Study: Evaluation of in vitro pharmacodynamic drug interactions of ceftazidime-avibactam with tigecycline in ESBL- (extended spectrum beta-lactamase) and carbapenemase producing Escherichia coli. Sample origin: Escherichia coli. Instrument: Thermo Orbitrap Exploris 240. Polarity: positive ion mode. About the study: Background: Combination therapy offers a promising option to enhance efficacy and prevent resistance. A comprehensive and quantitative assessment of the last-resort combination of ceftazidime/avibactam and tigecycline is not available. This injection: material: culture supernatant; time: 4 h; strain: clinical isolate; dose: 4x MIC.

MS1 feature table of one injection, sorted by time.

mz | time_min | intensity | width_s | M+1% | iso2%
120.077 | 4.76 | 7.5e5 | 10 | - | -
334.224 | 4.76 | 5.9e5 | 10 | - | -
126.101 | 4.77 | 3.1e6 | 11 | - | -
190.086 | 4.77 | 1.9e6 | 13 | - | -
302.132 | 4.77 | 6.3e5 | 11 | - | -
118.065 | 4.77 | 5.6e5 | 12 | - | -
315.210 | 4.77 | 5.1e5 | 21 | - | -
264.136 | 4.79 | 6.4e6 | 14 | - | -
103.054 | 4.79 | 5.0e6 | 9 | - | -
285.121 | 4.79 | 4.1e6 | 12 | - | -
131.049 | 4.79 | 3.7e6 | 15 | - | -
167.083 | 4.79 | 2.2e6 | 15 | - | -
65.785 | 4.79 | 2.2e6 | 17 | - | -
576.338 | 4.79 | 1.8e6 | 19 | 46 | -
355.234 | 4.79 | 7.7e5 | 19 | - | -
65.785 | 4.79 | 7.4e5 | 13 | - | -
513.268 | 4.79 | 6.5e5 | 13 | - | -
416.258 | 4.79 | 6.5e5 | 5 | - | -
525.270 | 4.81 | 4.7e6 | 15 | 34 | -
481.265 | 4.81 | 9.6e5 | 14 | - | -
547.252 | 4.81 | 7.5e5 | 12 | - | -
217.133 | 4.81 | 6.2e5 | 12 | - | -
166.091 | 4.82 | 3.4e6 | 16 | - | -
192.102 | 4.82 | 6.4e5 | 17 | - | -
121.078 | 4.82 | 5.7e5 | 16 | - | -
509.239 | 4.84 | 1.3e6 | 10 | 46 | -
304.165 | 4.84 | 1.3e6 | 12 | - | -
122.087 | 4.84 | 7.6e5 | 11 | - | -
152.056 | 4.84 | 7.4e5 | 7 | - | -
245.128 | 4.84 | 7.2e5 | 11 | - | -
171.103 | 4.84 | 5.9e5 | 10 | - | -
604.263 | 4.84 | 5.6e5 | 11 | - | -
301.095 | 4.85 | 3.8e6 | 16 | - | -
305.174 | 4.85 | 2.9e6 | 9 | - | -
634.307 | 4.85 | 1.0e6 | 17 | - | -
492.289 | 4.85 | 1.0e6 | 16 | - | -
286.124 | 4.85 | 1.0e6 | 8 | - | -
648.310 | 4.85 | 5.8e5 | 18 | - | -
516.339 | 4.87 | 1.9e6 | 16 | 33 | -
263.153 | 4.87 | 1.8e6 | 17 | - | -
214.086 | 4.87 | 1.7e6 | 7 | - | -
166.094 | 4.87 | 8.5e5 | 14 | - | -
550.323 | 4.88 | 6.2e6 | 14 | 32 | -
70.065 | 4.88 | 6.1e6 | 8 | - | -
247.107 | 4.88 | 5.1e6 | 14 | 14 | -
610.355 | 4.88 | 2.9e6 | 18 | - | -
72.081 | 4.88 | 1.8e6 | 5 | - | -
158.096 | 4.88 | 1.4e6 | 8 | - | -
263.122 | 4.88 | 1.3e6 | 15 | - | -
263.159 | 4.88 | 1.0e6 | 14 | - | -
588.290 | 4.88 | 6.5e5 | 8 | - | -
269.089 | 4.88 | 6.0e5 | 9 | - | -
670.344 | 4.88 | 5.2e5 | 11 | - | -
409.216 | 4.90 | 5.9e5 | 7 | - | -
263.124 | 4.91 | 1.1e6 | 4 | - | -
302.098 | 4.91 | 6.5e5 | 13 | - | -
489.255 | 4.91 | 5.9e5 | 11 | - | -
288.192 | 4.93 | 4.4e6 | 14 | 18 | -
86.094 | 4.93 | 2.1e6 | 5 | - | -
228.417 | 4.93 | 1.3e6 | 23 | - | -
611.358 | 4.93 | 9.8e5 | 21 | - | -
540.290 | 4.93 | 6.2e5 | 8 | - | -
132.142 | 4.93 | 5.7e5 | 9 | - | -
132.062 | 4.93 | 5.1e5 | 12 | - | -
326.147 | 4.95 | 2.7e6 | 11 | 23 | -
256.170 | 4.95 | 2.1e6 | 6 | - | -
132.122 | 4.95 | 1.9e6 | 6 | - | -
608.365 | 4.95 | 6.3e5 | 14 | - | -
72.081 | 4.96 | 2.2e6 | 6 | - | -
132.081 | 4.96 | 1.9e6 | 6 | - | -
310.173 | 4.96 | 1.4e6 | 11 | - | -
86.085 | 4.96 | 1.2e6 | 14 | - | -
132.109 | 4.96 | 1.0e6 | 9 | - | -
352.163 | 4.96 | 7.8e5 | 16 | - | -
132.111 | 4.96 | 7.5e5 | 24 | - | -
64.045 | 4.96 | 6.6e5 | 7 | - | -
186.112 | 4.96 | 6.3e5 | 16 | - | -
503.271 | 4.98 | 3.1e6 | 16 | 24 | -
334.176 | 4.98 | 2.1e6 | 25 | - | -
291.134 | 4.98 | 1.4e6 | 11 | - | -
171.113 | 4.98 | 1.3e6 | 10 | - | -
145.133 | 4.98 | 9.8e5 | 9 | - | -
86.107 | 4.98 | 8.3e5 | 15 | - | -
132.142 | 4.98 | 5.8e5 | 11 | - | -
388.198 | 4.98 | 5.4e5 | 7 | - | -
257.174 | 4.99 | 4.7e6 | 8 | 10 | -
408.213 | 4.99 | 2.6e6 | 18 | - | -
197.128 | 4.99 | 1.7e6 | 10 | - | -
626.398 | 4.99 | 1.2e6 | 7 | 40 | -
371.265 | 4.99 | 8.9e5 | 6 | - | -
143.118 | 4.99 | 7.4e5 | 18 | - | -
213.077 | 4.99 | 5.6e5 | 7 | - | -
239.150 | 4.99 | 5.1e5 | 8 | - | -
133.099 | 5.01 | 3.2e6 | 15 | - | -
492.212 | 5.01 | 1.7e6 | 9 | 34 | -
87.093 | 5.01 | 1.4e6 | 14 | - | -
256.165 | 5.01 | 1.2e6 | 16 | - | -
373.255 | 5.01 | 8.5e5 | 6 | - | -
388.130 | 5.01 | 6.1e5 | 8 | - | -
380.218 | 5.02 | 3.2e6 | 9 | 25 | -
254.153 | 5.02 | 2.2e6 | 13 | - | -
598.323 | 5.02 | 1.1e6 | 12 | 45 | -
447.202 | 5.02 | 9.9e5 | 7 | - | -
599.376 | 5.02 | 8.3e5 | 10 | - | -
642.348 | 5.02 | 7.2e5 | 11 | - | -
378.202 | 5.02 | 7.1e5 | 9 | - | -
563.354 | 5.02 | 7.1e5 | 10 | - | -
557.297 | 5.02 | 6.3e5 | 4 | - | -
335.179 | 5.02 | 6.1e5 | 9 | - | -
409.184 | 5.04 | 2.2e6 | 19 | 31 | -
336.192 | 5.04 | 1.8e6 | 8 | 25 | -
393.211 | 5.04 | 9.2e5 | 20 | - | -
374.147 | 5.04 | 8.7e5 | 9 | - | -
440.214 | 5.04 | 8.6e5 | 15 | - | -
414.234 | 5.04 | 8.2e5 | 6 | - | -
367.105 | 5.04 | 7.2e5 | 7 | - | -
277.085 | 5.04 | 5.9e5 | 20 | - | -
418.174 | 5.04 | 5.0e5 | 5 | - | -
132.098 | 5.05 | 5.3e6 | 11 | - | -
132.082 | 5.05 | 1.5e6 | 6 | - | -
69.070 | 5.05 | 1.0e6 | 16 | - | -
293.160 | 5.05 | 8.8e5 | 9 | - | -
63.541 | 5.05 | 7.0e5 | 6 | - | -
255.158 | 5.07 | 6.1e6 | 10 | - | -
633.360 | 5.07 | 2.8e6 | 13 | 30 | -
624.382 | 5.07 | 2.4e6 | 9 | - | -
372.232 | 5.07 | 2.0e6 | 19 | - | -
725.338 | 5.07 | 1.3e6 | 7 | - | -
591.281 | 5.07 | 8.8e5 | 9 | 36 | -
734.317 | 5.07 | 5.9e5 | 4 | - | -
195.113 | 5.08 | 2.4e6 | 12 | - | -
330.202 | 5.08 | 7.1e5 | 20 | - | -
254.170 | 5.10 | 2.4e6 | 11 | - | -
254.154 | 5.10 | 2.2e6 | 9 | - | -
230.186 | 5.10 | 1.5e6 | 8 | - | -
254.150 | 5.10 | 1.1e6 | 14 | - | -
160.108 | 5.10 | 7.4e5 | 12 | - | -
63.541 | 5.10 | 6.5e5 | 6 | - | -
372.176 | 5.12 | 1.5e6 | 16 | - | -
390.169 | 5.12 | 1.2e6 | 13 | 18 | -
582.295 | 5.12 | 8.6e5 | 13 | 29 | -
625.386 | 5.12 | 8.4e5 | 9 | - | -
305.303 | 5.12 | 5.2e5 | 19 | - | -
281.099 | 5.13 | 5.3e5 | 12 | - | -
74.060 | 5.15 | 1.5e6 | 15 | - | -
664.414 | 5.15 | 5.4e5 | 9 | - | -
69.070 | 5.16 | 1.7e6 | 7 | - | -
302.207 | 5.16 | 1.5e6 | 13 | - | -
158.117 | 5.16 | 7.4e5 | 35 | - | -
321.156 | 5.18 | 9.1e5 | 24 | - | -
276.160 | 5.18 | 6.5e5 | 5 | - | -
371.240 | 5.19 | 3.3e6 | 11 | 17 | -
118.086 | 5.19 | 3.2e6 | 13 | - | -
646.391 | 5.19 | 1.7e6 | 7 | 38 | -
428.250 | 5.19 | 1.4e6 | 13 | 23 | -
397.255 | 5.19 | 1.3e6 | 9 | 18 | -
440.250 | 5.19 | 1.3e6 | 13 | 25 | -
181.097 | 5.19 | 9.8e5 | 13 | - | -
458.228 | 5.19 | 7.8e5 | 8 | - | -
117.102 | 5.19 | 7.4e5 | 9 | - | -
322.176 | 5.19 | 5.8e5 | 13 | - | -
243.116 | 5.21 | 5.9e5 | 7 | - | -
579.299 | 5.22 | 8.4e5 | 7 | 21 | 23
649.391 | 5.22 | 8.4e5 | 9 | 46 | -
686.423 | 5.24 | 2.8e6 | 8 | 36 | 10
240.145 | 5.24 | 2.7e6 | 7 | 9 | -
259.144 | 5.24 | 1.9e6 | 8 | - | -
635.376 | 5.24 | 1.1e6 | 8 | 25 | -
192.102 | 5.24 | 5.6e5 | 15 | - | -
595.327 | 5.25 | 5.6e6 | 7 | 32 | -
593.365 | 5.25 | 3.6e6 | 9 | 37 | -
120.065 | 5.25 | 1.4e6 | 52 | - | -
277.168 | 5.25 | 1.2e6 | 9 | 16 | 38
625.337 | 5.25 | 8.4e5 | 8 | - | -
708.428 | 5.25 | 7.2e5 | 20 | - | -
358.120 | 5.27 | 3.8e6 | 8 | 14 | 9
245.132 | 5.27 | 2.0e6 | 9 | 13 | -
256.097 | 5.27 | 9.5e5 | 11 | 21 | -
639.320 | 5.27 | 6.7e5 | 6 | - | -
217.137 | 5.29 | 2.2e6 | 9 | 12 | -
342.146 | 5.29 | 2.0e6 | 10 | 14 | -
547.327 | 5.29 | 1.5e6 | 9 | 21 | -
548.311 | 5.29 | 1.1e6 | 10 | - | -
545.311 | 5.29 | 6.1e5 | 8 | 34 | -
316.186 | 5.29 | 6.0e5 | 23 | - | -
639.407 | 5.29 | 4.9e5 | 12 | - | -
69.070 | 5.30 | 3.9e6 | 7 | - | -
481.265 | 5.30 | 3.8e6 | 9 | 31 | -
449.216 | 5.30 | 2.4e6 | 19 | 23 | -
534.295 | 5.30 | 1.5e6 | 7 | 25 | -
227.139 | 5.30 | 1.3e6 | 29 | - | -
637.358 | 5.30 | 1.0e6 | 7 | - | -
84.081 | 5.30 | 1.0e6 | 12 | - | -
562.290 | 5.30 | 8.4e5 | 10 | 32 | -
458.206 | 5.30 | 5.8e5 | 10 | - | -
366.202 | 5.32 | 1.2e6 | 13 | 20 | -
132.081 | 5.32 | 6.9e5 | 5 | - | -
497.271 | 5.32 | 6.2e5 | 14 | - | -
525.303 | 5.33 | 1.9e6 | 18 | 31 | -
625.391 | 5.33 | 8.4e5 | 12 | 33 | -
513.282 | 5.33 | 6.5e5 | 7 | - | -
217.146 | 5.33 | 6.0e5 | 12 | - | -
69.070 | 5.35 | 4.9e6 | 3 | - | -
382.245 | 5.35 | 3.8e6 | 17 | 17 | -
72.081 | 5.36 | 5.7e6 | 19 | - | -
213.123 | 5.36 | 3.3e6 | 19 | 11 | -
424.208 | 5.36 | 1.8e6 | 7 | 23 | -
144.102 | 5.36 | 1.8e6 | 14 | 12 | -
293.113 | 5.36 | 9.8e5 | 7 | 20 | -
132.122 | 5.36 | 9.6e5 | 17 | - | -
356.218 | 5.36 | 6.9e5 | 10 | - | -
215.134 | 5.36 | 5.5e5 | 7 | - | -
70.065 | 5.38 | 4.0e6 | 22 | - | -
182.092 | 5.38 | 9.8e5 | 6 | - | -
72.079 | 5.38 | 9.0e5 | 16 | - | -
218.152 | 5.38 | 7.4e5 | 8 | - | -
171.149 | 5.38 | 7.1e5 | 9 | - | -
396.210 | 5.38 | 6.5e5 | 15 | - | -
588.360 | 5.38 | 5.0e5 | 21 | - | -
534.349 | 5.39 | 5.4e6 | 7 | 29 | 6
115.086 | 5.39 | 2.0e6 | 11 | - | -
228.177 | 5.39 | 7.4e5 | 9 | - | -
618.324 | 5.39 | 5.1e5 | 11 | 47 | -
199.144 | 5.39 | 5.1e5 | 8 | - | -
601.391 | 5.41 | 1.2e6 | 9 | 32 | -
197.128 | 5.41 | 1.2e6 | 21 | - | -
610.307 | 5.41 | 9.1e5 | 7 | - | -
228.163 | 5.41 | 8.9e5 | 11 | - | -
412.184 | 5.41 | 7.6e5 | 18 | - | -
664.402 | 5.41 | 7.5e5 | 17 | - | -
229.168 | 5.42 | 9.4e5 | 9 | 26 | -
587.376 | 5.42 | 7.1e5 | 8 | - | -
86.085 | 5.42 | 6.8e5 | 10 | - | -
211.144 | 5.44 | 5.6e6 | 9 | 11 | -
92.110 | 5.44 | 3.9e6 | 18 | - | -
546.349 | 5.44 | 3.6e6 | 14 | 30 | -
638.423 | 5.44 | 3.5e6 | 10 | 37 | -
178.086 | 5.44 | 2.8e6 | 14 | - | -
173.128 | 5.44 | 2.7e6 | 10 | - | -
86.098 | 5.44 | 1.9e6 | 13 | - | -
577.337 | 5.44 | 1.0e6 | 9 | 40 | -
257.161 | 5.44 | 1.0e6 | 8 | - | -
433.242 | 5.44 | 9.8e5 | 21 | - | -
228.416 | 5.44 | 8.3e5 | 22 | - | -
132.107 | 5.44 | 7.3e5 | 6 | - | -
169.133 | 5.44 | 6.7e5 | 14 | - | -
539.355 | 5.44 | 6.6e5 | 6 | - | -
86.108 | 5.44 | 6.6e5 | 10 | - | -
80.049 | 5.44 | 5.5e5 | 8 | - | -
764.429 | 5.44 | 5.3e5 | 17 | - | -
60.597 | 5.44 | 5.2e5 | 6 | - | -
559.381 | 5.44 | 5.2e5 | 10 | - | -
479.297 | 5.46 | 5.4e6 | 17 | 24 | -
673.352 | 5.46 | 2.7e6 | 7 | 39 | 15
629.386 | 5.46 | 1.9e6 | 7 | 41 | -
133.099 | 5.46 | 1.6e6 | 14 | - | -
300.192 | 5.46 | 1.3e6 | 16 | - | -
350.147 | 5.46 | 1.2e6 | 7 | - | -
691.423 | 5.46 | 9.7e5 | 11 | 40 | -
603.370 | 5.46 | 8.2e5 | 10 | - | -
642.418 | 5.46 | 6.2e5 | 6 | - | -
691.316 | 5.46 | 5.1e5 | 8 | - | -
657.379 | 5.47 | 5.2e6 | 6 | 38 | 8
209.103 | 5.47 | 2.6e6 | 34 | - | -
182.092 | 5.47 | 1.6e6 | 6 | - | -
319.199 | 5.47 | 9.0e5 | 9 | - | -
378.202 | 5.49 | 2.9e6 | 30 | 24 | -
453.211 | 5.49 | 2.7e6 | 9 | 18 | -
437.237 | 5.49 | 1.6e6 | 10 | 23 | -
612.359 | 5.49 | 1.1e6 | 11 | - | -
457.264 | 5.49 | 7.1e5 | 9 | - | -
297.156 | 5.49 | 7.0e5 | 12 | - | -
754.431 | 5.49 | 6.1e5 | 5 | - | -
529.334 | 5.49 | 4.9e5 | 8 | - | -
164.070 | 5.50 | 4.1e6 | 14 | 11 | -
116.082 | 5.50 | 2.5e6 | 7 | - | -
384.159 | 5.50 | 1.6e6 | 9 | 18 | -
566.321 | 5.50 | 1.5e6 | 7 | 29 | -
677.407 | 5.50 | 1.2e6 | 7 | 38 | -
320.208 | 5.50 | 1.0e6 | 9 | - | -
667.368 | 5.50 | 7.3e5 | 11 | 35 | -
140.068 | 5.50 | 5.3e5 | 23 | - | -
537.339 | 5.50 | 5.2e5 | 10 | - | -
429.270 | 5.52 | 2.1e6 | 24 | 20 | -
634.344 | 5.52 | 1.3e6 | 10 | 30 | -
295.176 | 5.52 | 1.0e6 | 29 | - | -
574.344 | 5.52 | 6.9e5 | 12 | 34 | -
233.161 | 5.53 | 4.7e6 | 7 | 11 | -
226.147 | 5.53 | 1.0e6 | 7 | - | -
86.100 | 5.53 | 5.5e5 | 13 | - | -
360.213 | 5.55 | 5.4e6 | 10 | 17 | -
221.092 | 5.55 | 1.7e6 | 9 | 14 | -
156.042 | 5.55 | 1.3e6 | 29 | - | -
588.302 | 5.56 | 9.3e5 | 10 | - | -
585.360 | 5.56 | 7.4e5 | 8 | 37 | -
209.128 | 5.58 | 5.3e6 | 12 | 13 | -
72.081 | 5.58 | 2.3e6 | 7 | - | -
394.197 | 5.58 | 1.7e6 | 8 | 20 | -
227.152 | 5.58 | 1.4e6 | 12 | - | -
575.321 | 5.58 | 1.0e6 | 9 | 37 | -
640.402 | 5.58 | 8.6e5 | 9 | - | -
118.083 | 5.58 | 7.8e5 | 4 | - | -
322.176 | 5.58 | 7.4e5 | 7 | - | -
70.065 | 5.59 | 3.2e6 | 6 | - | -
343.234 | 5.61 | 1.2e6 | 10 | - | -
669.360 | 5.61 | 9.4e5 | 6 | 41 | -
226.161 | 5.61 | 8.3e5 | 9 | - | -
159.076 | 5.61 | 6.9e5 | 9 | - | -
444.213 | 5.63 | 4.9e6 | 7 | 27 | 5
212.139 | 5.63 | 1.8e6 | 9 | 12 | -
274.187 | 5.63 | 6.5e5 | 6 | - | -
596.339 | 5.64 | 1.7e6 | 12 | 36 | -
296.162 | 5.64 | 5.5e5 | 7 | - | -
118.083 | 5.66 | 1.3e6 | 6 | - | -
182.081 | 5.66 | 1.1e6 | 9 | - | -
521.260 | 5.66 | 8.3e5 | 6 | 25 | -
344.193 | 5.66 | 7.6e5 | 9 | - | -
589.322 | 5.66 | 6.2e5 | 5 | - | -
118.083 | 5.67 | 2.0e6 | 11 | - | -
408.213 | 5.67 | 8.3e5 | 7 | - | -
644.331 | 5.67 | 5.5e5 | 7 | - | -
120.081 | 5.69 | 5.1e6 | 8 | - | -
72.081 | 5.70 | 2.4e6 | 10 | - | -
227.102 | 5.73 | 4.6e6 | 13 | - | -
452.250 | 5.73 | 2.5e6 | 8 | 28 | -
488.319 | 5.73 | 2.4e6 | 8 | 20 | -
257.147 | 5.73 | 1.2e6 | 15 | - | -
358.161 | 5.75 | 1.1e6 | 13 | 24 | -
255.158 | 5.77 | 9.6e5 | 8 | - | -
118.103 | 5.77 | 6.1e5 | 17 | - | -
377.185 | 5.78 | 2.0e6 | 8 | 18 | -
454.266 | 5.78 | 9.1e5 | 9 | - | -
120.090 | 5.78 | 7.3e5 | 19 | - | -
118.069 | 5.80 | 5.8e5 | 15 | - | -
591.316 | 5.80 | 5.3e5 | 7 | - | -
228.106 | 5.80 | 5.0e5 | 16 | - | -
205.097 | 5.81 | 6.4e6 | 7 | 13 | -
314.218 | 5.81 | 4.0e6 | 9 | 19 | -
216.136 | 5.81 | 3.8e6 | 5 | - | -
546.349 | 5.81 | 3.7e6 | 16 | 26 | 8
237.123 | 5.81 | 1.7e6 | 11 | 23 | -
577.297 | 5.81 | 1.7e6 | 9 | 29 | -
215.128 | 5.81 | 1.2e6 | 10 | - | -
118.089 | 5.83 | 9.8e5 | 8 | - | -
592.333 | 5.83 | 8.0e5 | 8 | - | -
118.090 | 5.83 | 5.8e5 | 5 | - | -
74.060 | 5.83 | 4.9e5 | 6 | - | -
150.058 | 5.85 | 5.6e6 | 22 | - | -
431.297 | 5.85 | 3.3e6 | 8 | 21 | -
215.183 | 5.85 | 1.7e6 | 5 | 18 | -
356.158 | 5.86 | 2.1e6 | 7 | - | -
441.234 | 5.86 | 1.9e6 | 15 | 32 | -
340.184 | 5.86 | 1.3e6 | 7 | - | -
169.133 | 5.86 | 1.2e6 | 9 | - | -
320.163 | 5.86 | 6.1e5 | 10 | - | -
253.095 | 5.88 | 9.2e5 | 5 | - | -
228.417 | 5.88 | 7.6e5 | 20 | - | -
70.064 | 5.89 | 4.3e6 | 25 | 10 | -
588.359 | 5.89 | 2.0e6 | 7 | 22 | -
182.081 | 5.89 | 1.6e6 | 10 | - | -
329.149 | 5.89 | 1.3e6 | 11 | - | -
146.117 | 5.91 | 5.8e6 | 5 | - | -
374.228 | 5.91 | 4.9e6 | 7 | 19 | -
215.147 | 5.91 | 3.1e6 | 10 | - | -
574.344 | 5.91 | 1.6e6 | 9 | - | -
447.223 | 5.91 | 1.2e6 | 6 | 25 | -
348.203 | 5.91 | 1.1e6 | 7 | - | -
603.370 | 5.91 | 1.0e6 | 7 | - | -
237.120 | 5.91 | 9.5e5 | 5 | - | -
141.066 | 5.92 | 2.8e6 | 7 | - | -
288.191 | 5.92 | 1.5e6 | 8 | 22 | -
659.397 | 5.92 | 4.9e5 | 4 | - | -
500.307 | 5.94 | 2.3e6 | 7 | 32 | -
566.318 | 5.94 | 1.3e6 | 6 | 26 | -
502.323 | 5.94 | 1.2e6 | 7 | 29 | -
136.075 | 5.94 | 8.4e5 | 7 | - | -
435.200 | 5.94 | 7.4e5 | 11 | - | -
352.186 | 5.94 | 7.2e5 | 7 | - | -
512.271 | 5.94 | 7.1e5 | 6 | - | -
427.255 | 5.94 | 5.8e5 | 10 | - | -
308.158 | 5.94 | 5.3e5 | 7 | - | -
76.076 | 5.96 | 2.7e6 | 8 | - | -
495.281 | 5.96 | 2.0e6 | 6 | 32 | -
302.150 | 5.96 | 1.7e6 | 6 | - | -
429.270 | 5.96 | 1.4e6 | 13 | - | -
559.344 | 5.96 | 1.1e6 | 5 | - | -
273.156 | 5.96 | 9.6e5 | 11 | - | -
324.132 | 5.96 | 7.6e5 | 7 | - | -
370.174 | 5.96 | 7.4e5 | 18 | - | -
135.027 | 5.96 | 5.5e5 | 4 | - | -
312.132 | 5.96 | 5.3e5 | 7 | - | -
488.307 | 5.97 | 3.7e6 | 7 | 20 | -
144.102 | 5.97 | 1.5e6 | 7 | - | -
611.375 | 5.97 | 9.6e5 | 10 | 40 | -
61.010 | 5.97 | 6.8e5 | 4 | - | -
617.386 | 5.97 | 6.4e5 | 9 | - | -
630.316 | 5.97 | 6.4e5 | 7 | 45 | -
274.176 | 5.99 | 3.1e6 | 6 | 13 | -
397.244 | 5.99 | 2.0e6 | 14 | 25 | -
114.091 | 5.99 | 6.0e5 | 7 | - | -
